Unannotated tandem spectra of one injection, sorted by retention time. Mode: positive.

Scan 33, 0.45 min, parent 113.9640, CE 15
         m/z    intensité
=========================
     102.352          100
     102.643           47

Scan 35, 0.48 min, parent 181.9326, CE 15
         m/z    intensité
=========================
     152.063          100
     140.962           76

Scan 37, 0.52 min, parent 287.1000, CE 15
         m/z    intensité
=========================
     209.873          100
     157.900           22
     210.876           16
     227.884           14
     210.884           14
     192.874           11
     195.912           11
     140.919           10
     247.887           10
     260.796           10
     195.895           10
     156.891            9
     150.917            8
     216.877            8
     159.003            7
     170.787            7
     228.893            7
     267.875            6
     113.951            6
     269.333            6
     107.038            6
     173.864            6
     172.162            5
     178.985            5
     212.866            5
     132.903            5
     105.138            5
     140.907            5

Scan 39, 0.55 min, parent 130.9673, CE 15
         m/z    intensité
=========================
     112.922          100
     102.955           49
     103.053           43

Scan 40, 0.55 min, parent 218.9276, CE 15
         m/z    intensité
=========================
     136.923          100
     184.963           90
     116.933           88
     110.959           83
     128.943           81
     184.970           80
     108.961           71
     108.999           69
     173.897           69
     111.892           68
     100.959           66
     140.914           64
     151.953           64
     185.908           64
     160.906           61
     118.921           59
     184.907           59
     153.943           53
     189.894           53
     169.926           51
     136.935           46
     174.881           46
     179.941           46
     186.923           46
     136.042           44
     201.978           44
     138.977           41
     155.878           41

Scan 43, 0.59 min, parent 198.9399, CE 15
         m/z    intensité
=========================
     140.918          100
     158.927           46
     152.052           26
     164.952           23
     136.986           19
     134.014           17
     160.993           17
     136.012           17
     100.012           16
     147.910           12
     156.078           11
     135.021           10
     116.954           10
     112.922            8
     118.001            8
     122.996            8
     124.935            8
     154.930            7
     158.987            7

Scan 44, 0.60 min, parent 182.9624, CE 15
         m/z    intensité
=========================
     117.001          100
     179.192          100
     109.075           86
     116.929           68
     108.964           49
     109.079           39

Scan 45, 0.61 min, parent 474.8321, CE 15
         m/z    intensité
=========================
     164.921          100
     196.867           26
     338.800           19
     340.873           18
     180.895           16
     337.997           14
     198.868           12
     200.040           12
     226.892           11
     285.092            9
     208.037            9
     340.808            7
     294.880            7
     202.888            6
     306.850            6
     406.992            6
     204.953            6
     248.955            6
     293.781            6
     341.966            6
     338.768            6
     448.777            6
     186.927            5
     305.004            5
     242.937            5
     368.825            5
     199.917            5
     214.058            5

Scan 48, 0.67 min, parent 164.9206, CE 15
         m/z    intensité
=========================
     164.925          100
     164.930           31

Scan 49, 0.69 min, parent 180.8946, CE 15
         m/z    intensité
=========================
     100.037          100
     136.037           61

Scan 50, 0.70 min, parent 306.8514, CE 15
         m/z    intensité
=========================
     134.018          100
     158.030           78
     136.048           49
     176.044           47
     118.919           37
     176.038           30
     191.077           29
     158.175           22
     132.985           18
     190.059           15
     231.980           15
     109.992           14
     156.004           14
     184.939           14
     193.076           13
     176.012           12
     154.046           12
     170.024           12
     165.045           11
     180.106           11
     135.022           10
     152.013           10
     162.920           10
     177.044           10
     161.004            9

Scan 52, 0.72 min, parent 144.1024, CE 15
         m/z    intensité
=========================
     144.102          100
     102.056            3

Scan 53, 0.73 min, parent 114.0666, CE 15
         m/z    intensité
=========================
     114.066          100
     114.218            3

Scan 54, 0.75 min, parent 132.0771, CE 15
         m/z    intensité
=========================
     132.076          100
     108.042           14

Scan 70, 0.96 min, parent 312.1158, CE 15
         m/z    intensité
=========================
     213.051          100
     197.089           66
     249.085           61
     213.046           51
     267.098           47
     124.992           45
     134.055           39
     206.982           38
     312.114           35
     100.077           28
     198.094           28
     130.051           27
     148.112           25
     119.052           24
     216.105           24
     271.117           24
     138.089           23
     295.093           22
     163.980           21
     196.073           21
     180.908           20
     179.075           19
     213.015           19
     214.055           19
     152.034           18
     185.959           17
     186.052           16
     199.971           16

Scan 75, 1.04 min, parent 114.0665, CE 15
         m/z    intensité
=========================
     114.128          100
     114.058           79
     114.065           68

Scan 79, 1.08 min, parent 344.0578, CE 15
         m/z    intensité
=========================
     152.058          100
     215.015           81
     152.054           80
     284.034           34
     136.930           29
     170.043           24
     197.055           23
     140.988           22
     167.005           22
     152.035           21
     344.063           21
     199.077           20
     150.091           20
     166.090           19
     169.008           18
     113.036           17
     136.032           17
     196.999           16
     122.978           16
     198.063           15
     230.981           15
     104.942           14
     201.992           14
     219.269           14
     320.947           14
     135.028           14
     153.025           14
     108.045           13

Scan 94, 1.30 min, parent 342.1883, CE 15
         m/z    intensité
=========================
     138.126          100
     261.009           86
     160.989           68
     190.059           66
     172.113           66
     170.043           62
     155.003           62
     110.071           58
     136.930           49
     184.046           49
     121.089           45
     173.013           45
     218.997           45
     230.884           43
     257.115           43
     140.986           42
     281.993           42
     150.012           41
     110.062           39
     157.894           39
     198.992           39
     151.007           38
     170.059           38
     132.959           37
     170.092           37
     184.052           37
     217.125           37
     129.998           37

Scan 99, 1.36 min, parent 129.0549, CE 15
         m/z    intensité
=========================
     114.030          100
     129.057           64
     120.014           38
     111.987           27
     129.054           20

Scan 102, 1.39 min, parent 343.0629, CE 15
         m/z    intensité
=========================
     343.062          100
     110.071           43
     196.138           38
     202.117           37
     253.985           36
     202.972           33
     112.011           33
     152.013           33
     202.092           32
     160.972           31
     166.094           31
     189.187           30
     195.970           30
     156.079           29
     202.110           29
     226.004           28
     244.252           28
     135.960           28
     334.766           27
     248.177           26
     252.048           26
     324.190           23
     331.142           22
     133.066           21
     138.055           21
     147.103           21
     171.003           21
     209.995           21

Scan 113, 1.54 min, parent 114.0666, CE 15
         m/z    intensité
=========================
     114.065          100
     114.070           79

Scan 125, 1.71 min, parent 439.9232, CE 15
         m/z    intensité
=========================
     263.016          100
     196.979           90
     223.101           88
     115.086           85
     264.079           81
     264.128           76
     152.984           75
     260.074           72
     241.116           71
     271.039           71
     165.111           69
     130.101           67
     277.134           67
     139.981           66
     220.979           66
     263.111           66
     136.079           65
     187.097           65
     129.105           65
     120.080           62
     244.964           62
     119.000           60
     301.088           60
     159.987           59
     265.030           59
     166.004           57
     302.138           57
     198.963           54

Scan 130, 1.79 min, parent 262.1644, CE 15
         m/z    intensité
=========================
     160.074          100
     202.087           94
     114.067           78
     145.076           59
     130.066           54
     144.083           52
     185.055           47
     161.061           43
     184.051           42
     144.048           40
     112.079           39
     170.069           39
     133.055           37
     116.060           36
     159.068           36
     171.093           36
     190.045           36
     119.032           35
     220.087           35
     230.079           35
     105.045           34
     107.050           34
     172.043           34
     133.066           33
     144.104           33
     137.071           32
     122.992           31
     163.983           31

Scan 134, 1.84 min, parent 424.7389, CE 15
         m/z    intensité
=========================
     177.054          100
     145.029           54
     110.072           33
     117.034           32
     193.110           19
     250.108           17
     149.059           16
     275.149           13
     203.000           12
     248.128           12
     248.092           11
     252.120           11
     129.101           10
     161.072           10
     120.080           10
     129.105           10
     157.109           10
     274.106            9
     205.134            8
     232.101            8
     251.092            8
     122.070            8
     250.102            8
     365.213            8
     333.879            8
     210.998            7
     111.069            7
     251.149            7

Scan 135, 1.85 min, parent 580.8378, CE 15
         m/z    intensité
=========================
     129.102          100
     357.220           61
     110.073           52
     466.567           52
     159.093           51
     125.072           49
     560.959           49
     530.282           47
     445.290           47
     578.251           45
     557.261           41
     310.172           39
     173.126           36
     529.601           36
     551.317           36
     499.231           35
     210.119           35
     565.645           35
     114.065           34
     135.066           34
     546.801           34
     570.000           34
     408.227           33
     167.119           32
     464.256           32
     191.095           32
     462.213           31
     101.073           31

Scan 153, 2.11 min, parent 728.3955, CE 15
         m/z    intensité
=========================
     181.061          100
     497.163           88
     688.824           88
     379.199           83
     697.354           78
     218.971           73
     468.123           57
     576.975           56
     552.280           55
     632.354           54
     644.808           54
     654.014           54
     195.061           53
     443.150           48
     261.169           47
     532.195           47
     684.127           47
     348.082           46
     681.126           46
     273.124           46
     196.044           45
     682.861           45
     365.201           44
     562.644           44
     610.208           44
     656.816           44
     308.213           43
     388.655           42

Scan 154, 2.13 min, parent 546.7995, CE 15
         m/z    intensité
=========================
     136.076          100
     130.053           78
     199.071           69
     130.049           64
     528.236           51
     108.046           49
     148.993           47
     456.772           47
     353.072           46
     280.204           43
     275.154           42
     290.035           42
     343.162           40
     153.063           40
     298.048           38
     516.294           38
     187.057           38
     233.981           37
     195.027           36
     216.159           36
     174.054           35
     294.174           34
     115.052           33
     350.097           33
     308.921           33
     140.016           31
     158.996           31
     177.998           31

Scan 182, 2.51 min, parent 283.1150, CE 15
         m/z    intensité
=========================
     283.113          100
     209.049            9
     106.068            9
     194.060            9
     242.075            7
     194.118            7
     123.044            6
     137.061            6
     128.065            6
     107.051            6
     103.055            5
     161.060            5
     134.059            5
     194.049            5
     130.133            5
     239.110            5
     130.065            4
     164.137            4
     123.052            4
     187.982            4
     198.078            4
     229.087            4
     129.056            4
     150.060            4
     191.087            4
     239.053            4
     221.254            4
     137.969            4

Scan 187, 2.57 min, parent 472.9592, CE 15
         m/z    intensité
=========================
     231.125          100
     468.365           99
     225.171           78
     110.072           61
     383.273           59
     183.148           41
     155.082           33
     129.102           31
     270.191           25
     355.278           25
     461.764           24
     355.286           24
     209.103           23
     469.363           19
     326.183           18
     112.089           17
     259.075           16
     232.127           15
     356.283           15
     181.108           14
     138.127           14
     298.145           14
     366.247           13
     157.110           13
     127.088           13
     439.929           12
     319.185           12
     210.105           12

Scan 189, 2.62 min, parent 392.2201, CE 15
         m/z    intensité
=========================
     136.076          100
     175.087           60
     235.143           48
     217.083           46
     110.073           40
     219.063           38
     135.080           37
     161.069           37
     233.133           34
     267.093           33
     137.091           30
     219.095           30
     291.066           29
     129.103           28
     169.134           28
     314.138           28
     375.215           28
     206.079           27
     190.087           25
     198.088           25
     291.138           24
     148.120           24
     223.109           24
     130.063           23
     145.065           23
     197.038           23
     136.050           21
     149.022           21

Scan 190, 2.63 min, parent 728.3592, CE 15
         m/z    intensité
=========================
     345.209          100
     718.707           95
     129.104           74
     718.794           73
     594.296           72
     726.136           70
     120.079           69
     213.069           68
     635.263           61
     565.941           59
     483.060           58
     401.197           51
     475.170           50
     588.519           50
     718.357           50
     288.078           49
     682.324           48
     586.675           46
     600.301           46
     185.095           45
     442.800           45
     355.169           44
     130.052           43
     435.674           43
     231.145           42
     416.137           41
     593.849           41
     477.219           40

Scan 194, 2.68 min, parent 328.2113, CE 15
         m/z    intensité
=========================
     275.127          100
     274.122           75
     259.100           54
     275.135           43
     131.087           28
     297.075           25
     247.098           22
     242.051           22
     173.130           21
     283.076           21
     155.072           20
     328.213           20
     193.090           19
     277.140           19
     124.120           19
     246.093           19
     257.116           18
     310.105           18
     245.086           18
     268.058           17
     300.090           17
     217.087           17
     129.068           16
     133.051           16
     105.068           15
     310.094           15
     282.070           15
     288.090           15

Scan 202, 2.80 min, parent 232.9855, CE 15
         m/z    intensité
=========================
     190.084          100
     191.179           93
     129.068           83
     191.117           76
     189.070           75
     145.066           73
     173.111           69
     189.093           69
     216.062           68
     147.043           65
     218.895           65
     100.088           62
     115.057           59
     107.127           58
     135.083           55
     148.987           55
     145.100           54
     216.138           52
     142.081           51
     102.076           49
     189.215           49
     127.065           48
     169.064           48
     193.779           47
     110.857           45
     115.146           45
     116.060           45
     163.087           45

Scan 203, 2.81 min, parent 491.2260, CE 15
         m/z    intensité
=========================
     207.114          100
     178.054           90
     222.044           89
     257.132           84
     221.131           84
     253.125           78
     169.101           76
     455.202           76
     275.108           73
     261.088           71
     130.073           67
     315.082           66
     203.090           66
     129.102           62
     219.120           59
     120.083           57
     133.100           56
     187.079           53
     275.143           52
     247.111           52
     212.117           51
     321.180           51
     201.088           51
     109.064           50
     233.093           49
     455.237           47
     337.143           46
     187.111           45

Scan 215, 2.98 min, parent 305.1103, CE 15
         m/z    intensité
=========================
     180.070          100
     224.061           77
     147.984           44
     163.010           41
     115.052           26
     151.049           23
     181.074           18
     150.058           16
     230.263           15
     289.054           15
     152.014           14
     233.030           14
     147.011           14
     130.066           14
     160.988           14
     122.000           13
     181.092           13
     177.022           12
     201.090           12
     135.045           12
     157.100           12
     176.967           12
     249.139           12
     129.069           11
     178.995           11
     208.880           11
     209.868           11
     150.041           11

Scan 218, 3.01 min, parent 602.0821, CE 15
         m/z    intensité
=========================
     346.095          100
     426.051           77
     428.048           37
     348.094           34
     347.098           20
     261.042           18
     427.053           17
     287.057           14
     260.035           12
     328.084           11
     263.038            7
     288.060            6
     429.051            6
     349.093            5
     262.044            5
     285.042            5
     289.056            5
     313.074            5
     330.083            5
     175.087            4
     602.082            3

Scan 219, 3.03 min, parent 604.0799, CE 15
         m/z    intensité
=========================
     428.048          100
     348.090           70
     429.050           27
     347.097           24
     263.037           20
     427.053           20
     349.093           18
     426.051           15
     346.096           14
     288.066           12
     346.089           12
     544.517           11
     288.054           10
     262.030            9
     569.497            8
     289.053            8
     418.141            8
     430.046            7
     328.086            7
     330.076            6
     338.947            6
     287.054            6
     529.549            6
     287.039            6
     358.148            6
     207.071            5
     543.276            5
     261.044            5

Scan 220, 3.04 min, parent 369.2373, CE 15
         m/z    intensité
=========================
     131.075          100
     217.036           98
     143.086           95
     226.037           90
     107.088           78
     179.942           78
     159.044           75
     163.038           75
     332.185           75
     255.038           70
     155.019           65
     229.049           63
     272.980           63
     107.051           60
     146.063           60
     114.040           60
     130.066           58
     213.132           58
     187.005           57
     247.147           57
     346.089           57
     267.064           53
     283.142           53
     165.998           52
     175.988           52
     310.021           52
     161.985           50
     240.125           50

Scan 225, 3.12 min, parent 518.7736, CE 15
         m/z    intensité
=========================
     131.082          100
     110.071           91
     120.083           83
     345.148           77
     218.128           76
     409.733           74
     379.205           73
     325.085           72
     173.040           71
     296.127           71
     344.108           64
     356.167           59
     279.105           58
     309.083           57
     186.130           56
     203.072           55
     513.241           53
     344.157           50
     384.148           50
     458.121           50
     120.079           49
     350.189           49
     382.131           49
     214.057           47
     386.136           47
     194.130           46
     474.027           46
     207.078           45

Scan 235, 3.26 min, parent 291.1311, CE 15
         m/z    intensité
=========================
     189.023          100
     103.056           81
     216.035           66
     107.048           66
     151.049           59
     291.133           55
     159.116           54
     209.084           53
     188.983           47
     203.996           47
     260.949           46
     187.062           44
     132.016           43
     209.997           43
     152.062           42
     199.031           42
     173.087           38
     221.056           38
     244.142           38
     109.102           37
     148.989           37
     149.072           37
     152.986           37
     200.966           37
     255.858           37
     177.023           36
     190.980           36
     208.069           36

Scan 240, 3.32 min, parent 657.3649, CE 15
         m/z    intensité
=========================
     657.366          100
     173.131            7
     549.335            6
     482.165            6
     638.609            6
     393.305            6
     309.125            5
     401.182            5
     229.116            5
     353.011            5
     528.256            5
     583.708            4
     260.044            4
     424.163            4
     369.090            4
     526.278            4
     119.050            4
     169.113            4
     221.084            4
     342.184            4
     153.068            4
     580.261            4
     127.990            4
     317.854            4
     153.022            3
     279.156            3
     444.148            3
     530.222            3

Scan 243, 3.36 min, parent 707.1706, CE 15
         m/z    intensité
=========================
     110.072          100
     136.075           95
     671.338           89
     679.578           89
     685.649           86
     652.091           85
     444.173           80
     542.700           80
     113.885           76
     502.218           74
     700.870           73
     699.817           71
     214.080           70
     661.147           70
     678.023           70
     690.286           68
     665.887           66
     692.350           65
     309.088           64
     610.841           61
     356.256           59
     653.286           57
     678.481           54
     446.745           53
     561.256           52
     209.099           51
     590.334           50
     699.310           50

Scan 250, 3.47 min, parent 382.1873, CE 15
         m/z    intensité
=========================
     193.054          100
     382.188           90
     269.959           67
     247.995           63
     180.995           52
     146.085           51
     104.996           49
     121.066           47
     166.084           47
     282.955           47
     256.134           46
     237.126           45
     367.137           45
     103.058           43
     189.128           41
     182.058           40
     208.242           39
     307.248           39
     160.985           37
     145.101           36
     151.074           36
     246.054           36
     240.039           33
     107.968           32
     185.105           32
     199.015           32
     208.014           32
     227.143           32

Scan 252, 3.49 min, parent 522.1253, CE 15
         m/z    intensité
=========================
     261.042          100
     522.125           30
     263.039           29
     260.034           13
     287.057           13
     330.100           12
     262.045           12
     209.047           10
     244.015            9
     328.084            6
     262.031            6
     285.041            5
     332.096            5
     273.042            5
     346.095            5
     289.055            4
     264.042            4
     331.101            4
     246.013            3

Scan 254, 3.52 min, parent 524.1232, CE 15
         m/z    intensité
=========================
     263.039          100
     524.126           42
     262.044           34
     261.040           20
     330.101           16
     524.115           15
     264.043           12
     330.082           11
     287.042           11
     262.031           10
     209.043            9
     261.049            8
     246.012            8
     246.019            7
     232.042            7
     289.058            7
     351.214            7
     332.103            6
     332.096            6
     265.049            6
     274.043            6
     244.015            5
     157.074            5
     248.026            5
     365.104            5
     476.463            4
     411.054            4
     290.061            4

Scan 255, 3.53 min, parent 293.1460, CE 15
         m/z    intensité
=========================
     163.993          100
     133.981           70
     145.983           60
     180.996           58
     193.949           55
     137.974           49
     118.064           45
     209.050           44
     181.050           43
     206.001           43
     250.981           43
     133.988           42
     142.017           42
     261.041           41
     253.968           40
     161.974           40
     123.042           38
     135.983           38
     160.001           35
     287.059           35
     125.975           34
     157.982           33
     204.088           33
     114.055           32
     131.089           32
     209.978           31
     237.068           31
     187.992           31

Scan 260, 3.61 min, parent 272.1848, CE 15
         m/z    intensité
=========================
     209.046          100
     193.051           80
     188.988           78
     144.045           54
     170.976           32
     220.167           31
     244.017           25
     115.056           22
     164.048           20
     163.076           19
     116.061           17
     128.062           15
     150.913           15
     127.040           15
     171.091           15
     216.023           15
     116.051           14
     192.046           14
     151.009           13
     196.891           13
     142.020           13
     173.133           13
     198.116           13
     173.029           12
     192.139           12
     229.030           12
     247.018           12
     150.011           11

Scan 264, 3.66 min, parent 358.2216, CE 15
         m/z    intensité
=========================
     193.051          100
     298.073           61
     228.020           60
     271.060           55
     245.050           48
     288.088           24
     300.070           19
     194.056           18
     247.043           17
     164.049           14
     170.059           14
     299.075           14
     200.028           11
     278.825           10
     290.090           10
     138.092           10
     192.046           10
     166.085            8
     273.054            8
     273.062            8
     230.023            8
     174.998            8
     183.102            8
     265.879            7
     136.962            7
     285.088            7
     306.830            7
     202.017            7

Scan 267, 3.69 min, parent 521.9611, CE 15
         m/z    intensité
=========================
     136.075          100
     129.101           36
     119.049           35
     202.088           31
     451.275           29
     516.296           29
     265.116           29
     436.249           28
     313.659           27
     447.970           27
     303.039           24
     404.696           23
     481.589           22
     293.113           21
     144.093           20
     190.122           19
     453.456           16
     185.132           16
     241.083           16
     397.215           16
     130.088           16
     493.820           16
     220.096           16
     261.080           15
     362.119           15
     172.021           14
     429.291           14
     120.081           13

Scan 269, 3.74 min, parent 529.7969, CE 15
         m/z    intensité
=========================
     285.055          100
     209.092           70
     225.138           65
     355.173           57
     239.057           54
     448.175           49
     355.019           48
     132.081           46
     171.083           44
     220.017           44
     169.005           43
     219.066           43
     354.135           42
     240.005           40
     159.090           39
     257.036           39
     271.886           39
     317.673           39
     130.066           38
     326.967           38
     387.199           38
     227.106           36
     285.084           36
     317.953           36
     276.179           35
     270.006           34
     398.124           34
     352.156           33

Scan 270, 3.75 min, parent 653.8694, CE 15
         m/z    intensité
=========================
     348.146          100
     580.998           75
     588.049           70
     653.873           68
     484.259           64
     479.111           58
     271.171           54
     301.040           47
     355.969           47
     132.103           46
     223.124           44
     136.078           43
     189.090           40
     239.059           38
     383.204           38
     212.143           37
     348.133           37
     394.126           37
     514.245           36
     218.965           34
     209.058           33
     340.106           33
     463.098           33
     469.233           33
     274.023           32
     443.233           32
     280.168           31
     433.121           31

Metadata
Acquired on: Waters SYNAPT G2-S
